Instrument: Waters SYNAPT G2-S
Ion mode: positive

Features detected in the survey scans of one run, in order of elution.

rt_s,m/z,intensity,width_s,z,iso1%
24,825.2546,1.2e3,55,-,-
24,605.3959,5.7e2,21,-,-
24,849.3718,5.3e2,26,-,-
27,786.3239,1.3e3,33,-,-
27,551.1559,5.6e2,38,-,-
27,133.0634,4.8e2,47,-,-
27,431.0843,4.5e2,29,-,-
32,743.2990,1.2e3,54,-,-
32,738.2712,7.2e2,43,-,-
32,757.1948,6.5e2,47,-,-
36,792.1601,3.1e3,34,-,-
36,715.1662,1.1e3,26,-,-
36,839.2652,9.1e2,29,-,-
36,320.1556,5.3e2,29,-,-
36,152.1069,4.9e2,37,-,-
40,744.1813,8.0e2,50,-,-
40,713.2073,7.5e2,26,-,-
40,819.2381,5.3e2,50,-,-
40,256.9634,5.0e2,38,-,-
44,793.2567,1.2e3,50,-,-
44,427.3865,8.0e2,37,-,-
44,662.1237,7.4e2,33,-,-
44,430.3840,5.6e2,33,-,-
48,195.1848,7.9e2,29,-,-
48,704.1364,7.7e2,50,-,-
48,791.1933,7.3e2,42,-,-
48,482.1849,5.2e2,37,-,-
48,835.1645,4.5e2,29,-,-
53,743.1982,3.7e3,80,-,-
53,783.1523,1.9e3,26,-,-
53,803.2355,1.4e3,59,-,-
53,835.2496,9.1e2,26,-,-
53,765.1732,7.7e2,26,-,-
53,666.1856,6.3e2,29,-,-
53,210.1836,5.1e2,29,-,-
53,224.1264,4.3e2,21,-,-
57,835.2203,1.8e3,29,-,-
57,841.1548,1.7e3,42,-,-
57,837.1916,9.3e2,43,-,-
57,842.2656,8.3e2,17,-,-
